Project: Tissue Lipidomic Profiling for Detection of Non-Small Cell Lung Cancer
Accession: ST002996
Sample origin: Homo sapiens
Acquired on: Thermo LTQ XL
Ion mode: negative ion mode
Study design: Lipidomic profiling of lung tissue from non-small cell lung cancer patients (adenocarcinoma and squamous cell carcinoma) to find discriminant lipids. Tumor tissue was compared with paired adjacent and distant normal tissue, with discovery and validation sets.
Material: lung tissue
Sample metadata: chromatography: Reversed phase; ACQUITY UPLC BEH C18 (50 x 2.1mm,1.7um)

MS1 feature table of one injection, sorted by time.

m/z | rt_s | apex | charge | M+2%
197.0658 | 498 | 8.9e4 | - | -
192.0306 | 498 | 8.5e4 | - | -
152.0342 | 498 | 7.8e4 | - | -
174.0663 | 498 | 6.5e4 | - | -
749.5839 | 498 | 6.2e4 | - | -
139.0137 | 498 | 6.2e4 | - | -
134.0460 | 498 | 5.7e4 | - | -
853.6449 | 499 | 4.1e5 | - | -
839.5987 | 499 | 3.5e5 | - | -
181.0510 | 499 | 1.4e5 | - | -
195.0501 | 499 | 7.7e4 | - | -
149.0232 | 499 | 6.4e4 | - | -
249.0784 | 500 | 1.8e5 | - | -
928.5925 | 500 | 8.8e4 | - | -
289.0555 | 500 | 7.3e4 | - | -
752.5237 | 500 | 7.2e4 | - | -
308.0403 | 500 | 6.7e4 | - | -
701.5319 | 501 | 1.1e5 | - | -
156.0556 | 501 | 8.9e4 | - | -
224.0570 | 501 | 5.7e4 | - | -
116.0240 | 502 | 4.1e5 | - | -
159.0301 | 502 | 1.4e5 | - | -
117.0192 | 502 | 1.0e5 | - | -
786.5642 | 502 | 9.7e4 | - | -
847.5822 | 502 | 9.2e4 | 1 | -
196.0508 | 502 | 6.6e4 | - | -
179.0351 | 502 | 6.5e4 | - | -
199.0617 | 502 | 6.3e4 | - | -
240.9264 | 502 | 5.8e4 | - | -
167.0353 | 504 | 1.9e5 | - | -
825.5662 | 504 | 1.8e5 | - | -
131.0352 | 504 | 1.8e5 | - | -
135.0187 | 504 | 1.7e5 | - | -
852.5769 | 504 | 1.5e5 | - | -
239.0282 | 504 | 1.5e5 | - | -
123.9007 | 504 | 1.4e5 | - | -
197.0460 | 504 | 1.2e5 | - | -
664.5145 | 504 | 8.7e4 | - | -
207.6497 | 504 | 7.9e4 | - | -
175.0250 | 504 | 7.3e4 | - | -
233.1542 | 504 | 6.1e4 | - | -
153.0294 | 504 | 5.8e4 | - | -
225.0123 | 505 | 1.6e5 | - | -
196.0620 | 505 | 1.1e5 | - | -
120.0190 | 505 | 9.1e4 | - | -
201.0408 | 505 | 6.0e4 | - | -
183.0750 | 505 | 5.7e4 | - | -
898.5787 | 506 | 3.0e5 | 1 | 17
107.0237 | 506 | 2.6e5 | - | -
820.5621 | 506 | 2.1e5 | 1 | -
172.0506 | 506 | 1.5e5 | - | -
160.0505 | 506 | 1.3e5 | - | -
809.5711 | 506 | 1.1e5 | - | -
150.0297 | 506 | 7.5e4 | - | -
123.0187 | 506 | 7.3e4 | - | -
170.0460 | 506 | 7.2e4 | - | -
297.2436 | 506 | 6.5e4 | - | -
184.0618 | 506 | 6.2e4 | - | -
770.5706 | 507 | 3.6e5 | 1 | -
830.5104 | 507 | 1.9e5 | 1 | -
177.0297 | 507 | 9.2e4 | - | -
853.5806 | 507 | 8.6e4 | - | -
164.0455 | 507 | 8.3e4 | - | -
623.5370 | 507 | 8.2e4 | - | -
156.0304 | 507 | 8.1e4 | - | -
118.0284 | 507 | 6.4e4 | - | -
208.0621 | 507 | 6.2e4 | - | -
141.0195 | 508 | 5.4e5 | - | -
119.0237 | 508 | 4.1e5 | - | -
163.0251 | 508 | 2.5e5 | - | -
143.0351 | 508 | 1.5e5 | - | -
830.5243 | 508 | 1.3e5 | 1 | -
538.5196 | 508 | 1.2e5 | - | -
459.0598 | 508 | 1.1e5 | - | -
109.9982 | 508 | 1.0e5 | - | -
182.0461 | 508 | 1.0e5 | - | -
149.0345 | 508 | 9.6e4 | - | -
194.0351 | 508 | 8.2e4 | - | -
187.0616 | 508 | 7.5e4 | - | -
193.0511 | 508 | 7.1e4 | - | -
875.6202 | 508 | 6.9e4 | - | -
211.0255 | 508 | 6.2e4 | - | -
275.0402 | 508 | 6.2e4 | - | -
575.5011 | 509 | 2.2e5 | - | -
576.4938 | 509 | 1.8e5 | - | -
122.0346 | 509 | 1.6e5 | - | -
113.9875 | 509 | 1.5e5 | - | -
176.0456 | 509 | 9.7e4 | - | -
191.0454 | 509 | 8.8e4 | - | -
830.4880 | 509 | 7.6e4 | - | -
189.0297 | 509 | 6.3e4 | - | -
213.0411 | 509 | 6.1e4 | - | -
204.0296 | 509 | 5.7e4 | - | -
134.0347 | 511 | 1.9e5 | - | -
157.0508 | 511 | 1.8e5 | - | -
748.5675 | 511 | 1.5e5 | - | -
120.0554 | 511 | 8.9e4 | - | -
603.5228 | 511 | 7.4e4 | - | -
131.0701 | 511 | 6.4e4 | - | -
798.5677 | 512 | 3.7e5 | - | -
296.0679 | 512 | 1.0e5 | - | -
145.0507 | 512 | 1.0e5 | - | -
867.5794 | 512 | 9.6e4 | - | -
220.0622 | 512 | 9.5e4 | - | -
162.0298 | 512 | 8.7e4 | - | -
163.0502 | 512 | 7.4e4 | - | -
166.0401 | 512 | 7.3e4 | - | -
313.2387 | 512 | 7.0e4 | - | -
234.0663 | 512 | 6.1e4 | - | -
301.0846 | 512 | 5.8e4 | - | -
574.4979 | 513 | 5.7e5 | - | -
129.0180 | 513 | 5.0e5 | - | -
173.0459 | 513 | 1.6e5 | - | -
577.4980 | 513 | 8.9e4 | - | -
106.0396 | 513 | 8.1e4 | - | -
125.0231 | 513 | 6.9e4 | - | -
260.0579 | 513 | 6.5e4 | - | -
539.5233 | 513 | 5.9e4 | - | -
772.5957 | 514 | 1.4e5 | - | -
666.4331 | 514 | 1.3e5 | - | -
145.0395 | 514 | 9.4e4 | - | -
118.0397 | 514 | 7.8e4 | - | -
175.0250 | 514 | 7.7e4 | - | -
854.6454 | 515 | 1.6e5 | - | -
163.9072 | 515 | 7.8e4 | - | -
159.0659 | 515 | 6.9e4 | - | -
159.0189 | 516 | 7.2e4 | - | -
135.0551 | 516 | 6.6e4 | - | -
147.0552 | 516 | 6.6e4 | - | -
738.5365 | 517 | 4.1e5 | - | -
794.5813 | 517 | 1.5e5 | - | -
761.5180 | 517 | 1.5e5 | - | -
878.5918 | 517 | 9.2e4 | - | -
130.0497 | 517 | 7.0e4 | - | -
219.0452 | 519 | 1.5e5 | - | -
280.0926 | 519 | 1.3e5 | - | -
759.5193 | 519 | 1.1e5 | - | -
210.0302 | 519 | 7.9e4 | - | -
191.1069 | 519 | 6.4e4 | - | -
248.0823 | 519 | 6.0e4 | - | -
130.0398 | 520 | 2.1e5 | - | -
229.0250 | 520 | 1.1e5 | - | -
929.5995 | 520 | 6.1e4 | - | -
932.6173 | 521 | 9.3e4 | - | -
739.5393 | 521 | 8.5e4 | - | -
817.5755 | 521 | 8.5e4 | - | -
773.5947 | 521 | 7.2e4 | - | -
191.0096 | 521 | 6.9e4 | - | -
784.5131 | 521 | 6.2e4 | - | -
671.4662 | 521 | 5.9e4 | - | -
200.0459 | 522 | 9.3e4 | - | -
225.0412 | 522 | 9.2e4 | - | -
226.0364 | 522 | 8.3e4 | - | -
260.9832 | 522 | 7.4e4 | - | -
145.0031 | 522 | 7.3e4 | - | -
113.0230 | 522 | 6.9e4 | - | -
191.0354 | 522 | 6.7e4 | - | -
867.6320 | 523 | 1.6e5 | - | -
171.0662 | 523 | 9.4e4 | - | -
215.8370 | 523 | 9.0e4 | - | -
210.0413 | 524 | 8.1e4 | - | -
686.5134 | 524 | 6.1e4 | - | -
115.0387 | 524 | 5.9e4 | - | -
164.0343 | 524 | 5.9e4 | - | -
224.0461 | 524 | 5.8e4 | - | -
367.2644 | 524 | 5.7e4 | - | -
221.0463 | 526 | 1.3e5 | - | -
232.9879 | 526 | 6.9e4 | - | -
139.0136 | 526 | 6.4e4 | - | -
239.0572 | 526 | 5.8e4 | - | -
775.6069 | 527 | 2.5e5 | - | -
160.9983 | 527 | 6.5e4 | - | -
755.5432 | 527 | 5.9e4 | - | -
279.0527 | 528 | 2.6e5 | - | -
949.6229 | 528 | 1.1e5 | - | -
842.6197 | 528 | 1.0e5 | - | -
661.5578 | 528 | 9.6e4 | - | -
323.0791 | 528 | 9.2e4 | - | -
157.0396 | 528 | 9.1e4 | - | -
205.0513 | 528 | 7.4e4 | - | -
772.5211 | 528 | 6.1e4 | - | -
866.6273 | 529 | 3.0e5 | - | -
613.5170 | 529 | 1.4e5 | - | -
370.1403 | 529 | 9.1e4 | - | -
173.0810 | 529 | 9.0e4 | - | -
163.0027 | 529 | 5.8e4 | - | -
664.5139 | 530 | 9.7e4 | - | -
237.0414 | 530 | 7.1e4 | - | -
192.0305 | 530 | 7.0e4 | - | -
303.2330 | 530 | 6.7e4 | - | -
865.6146 | 530 | 6.5e4 | - | -
957.6297 | 531 | 4.5e5 | 1 | 21
628.5527 | 531 | 1.8e5 | 1 | -
712.5288 | 531 | 8.9e4 | - | -
163.0139 | 531 | 8.2e4 | - | -
930.6611 | 531 | 7.4e4 | - | -
193.8888 | 531 | 6.4e4 | - | -
145.0506 | 531 | 5.8e4 | - | -
766.4668 | 532 | 1.8e5 | - | -
788.4821 | 532 | 9.1e4 | - | -
